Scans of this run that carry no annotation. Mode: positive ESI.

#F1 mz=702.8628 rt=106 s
strong (>30%): 226.9515
medium (5-30%): 362.9264 158.9642 90.9772 294.9393 430.9140

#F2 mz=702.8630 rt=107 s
strong (>30%): 226.9514
medium (5-30%): 362.9266 158.9641 90.9776 430.9118
weak (<5%): 294.9392

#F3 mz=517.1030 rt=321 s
strong (>30%): 440.0783 459.0958 417.2628 455.1012 360.9012 96.8739 341.0668 263.2043 64.9169
medium (5-30%): 56.0864

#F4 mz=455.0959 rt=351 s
strong (>30%): 411.1052 455.0943
medium (5-30%): 208.0340 334.8854
weak (<5%): 334.8474

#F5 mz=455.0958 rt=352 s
strong (>30%): 411.1053 455.0950
medium (5-30%): 208.0343
weak (<5%): 427.0976

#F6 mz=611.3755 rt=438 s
strong (>30%): 611.3745
medium (5-30%): 493.2768 433.2507 347.1797 579.3502 465.2813
weak (<5%): 355.0674 356.0697 136.8215

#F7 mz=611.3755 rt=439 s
strong (>30%): 611.3745
medium (5-30%): 493.2763 433.2532 347.1809 465.2807 579.3483
weak (<5%): 355.0696 103.1426 553.2029 124.0741

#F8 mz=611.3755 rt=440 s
strong (>30%): 611.3745 493.2749
medium (5-30%): 433.2539 347.1797 465.2788 579.3468
weak (<5%): 356.0709 468.2060 135.9336 136.8826

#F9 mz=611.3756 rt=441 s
strong (>30%): 611.3740
medium (5-30%): 493.2756 433.2544 347.1804 579.3489 465.2785
weak (<5%): 355.0723 356.0681 485.5866 342.0809

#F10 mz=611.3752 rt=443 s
strong (>30%): 611.3757 493.2745
medium (5-30%): 433.2537 347.1801 356.0657 579.3525 465.2809
weak (<5%): 267.1481 475.4991 588.6086

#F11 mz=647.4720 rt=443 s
strong (>30%): 177.0885 193.1199 223.1302 295.1881
medium (5-30%): 207.0989 253.1412 334.8732 413.2886 265.1774 341.2328

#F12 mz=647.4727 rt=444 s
strong (>30%): 177.0885 223.1304 193.1199 295.1878
medium (5-30%): 207.0992 413.2882 253.1414 334.8570 265.1788 334.8958

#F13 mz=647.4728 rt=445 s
strong (>30%): 177.0886 223.1299 193.1201 295.1885
medium (5-30%): 207.0990 253.1415 341.2310 265.1772 413.2864

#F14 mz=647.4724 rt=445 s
strong (>30%): 177.0885 193.1200 223.1305 295.1883 207.0992
medium (5-30%): 253.1407 413.2890 265.1762 325.1988 311.2220

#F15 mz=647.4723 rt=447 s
strong (>30%): 177.0885 223.1302 193.1200 295.1881
medium (5-30%): 207.0993 413.2888 253.1410 265.1772 334.8334 334.7986

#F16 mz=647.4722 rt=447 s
strong (>30%): 177.0885 193.1201 223.1306 295.1880
medium (5-30%): 207.0992 413.2880 253.1410 325.1996 265.1774 341.2292

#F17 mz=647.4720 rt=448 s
strong (>30%): 177.0884 223.1303 193.1198 295.1877
medium (5-30%): 207.0993 253.1415 334.8799 413.2860 265.1769 311.2175

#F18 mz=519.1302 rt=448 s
strong (>30%): 519.1292
medium (5-30%): 463.0649 334.8849 287.0183 299.0619 334.8504 82.9140 445.0530 406.7089 236.1343

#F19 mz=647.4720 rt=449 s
strong (>30%): 177.0885 193.1201 295.1875 223.1302
medium (5-30%): 207.0992 253.1411 325.1988 413.2870
weak (<5%): 341.2289 311.2187

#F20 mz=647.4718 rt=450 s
strong (>30%): 177.0883 193.1198 223.1302 295.1880
medium (5-30%): 207.0993 253.1398 413.2854 265.1770
weak (<5%): 341.2306 311.2198

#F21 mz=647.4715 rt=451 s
strong (>30%): 177.0885 193.1198 223.1306 295.1882
medium (5-30%): 207.0994 253.1414 413.2887 325.1990 334.8652 265.1766

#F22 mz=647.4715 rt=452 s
strong (>30%): 177.0884 193.1198 223.1300 207.0990 295.1878
medium (5-30%): 253.1405 413.2878 265.1780 325.1968
weak (<5%): 337.2350

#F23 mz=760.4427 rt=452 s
strong (>30%): 184.0735 135.0806
medium (5-30%): 325.1799 173.0965 191.1067 457.2354 133.0651
weak (<5%): 475.2499 334.8860 746.2802

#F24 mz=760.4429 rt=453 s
strong (>30%): 184.0735 135.0807
medium (5-30%): 325.1804 173.0961 191.1068 133.0649 457.2382 419.2242 475.2479 327.1951

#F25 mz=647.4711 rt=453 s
strong (>30%): 177.0886 223.1304 193.1196
medium (5-30%): 295.1883 207.0987 413.2868 253.1414 334.8862 341.2290 265.1769

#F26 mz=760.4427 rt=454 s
strong (>30%): 184.0735 135.0806
medium (5-30%): 325.1808 173.0965 191.1065 133.0650 457.2374 475.2479 419.2225

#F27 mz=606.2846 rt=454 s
strong (>30%): 606.2838
medium (5-30%): 547.2708 459.2173 519.2385 574.2557 546.2625
weak (<5%): 591.2609 328.2922 335.2578 505.2646

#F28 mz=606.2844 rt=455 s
strong (>30%): 606.2839
medium (5-30%): 547.2711 459.2182 519.2392 574.2564
weak (<5%): 546.2631 591.2623 505.2599 328.2935 336.2621

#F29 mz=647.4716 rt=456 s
strong (>30%): 177.0885 193.1197 223.1305
medium (5-30%): 253.1409 207.0986 413.2867 337.2344 367.2456 295.1880
weak (<5%): 269.1716

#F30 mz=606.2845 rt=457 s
strong (>30%): 606.2839
medium (5-30%): 547.2700 459.2179 519.2383 546.2615 574.2578
weak (<5%): 591.2606 505.2604 328.2929 460.2245

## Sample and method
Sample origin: Podophyllum peltatum
Mass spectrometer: Orbitrap Fusion
Run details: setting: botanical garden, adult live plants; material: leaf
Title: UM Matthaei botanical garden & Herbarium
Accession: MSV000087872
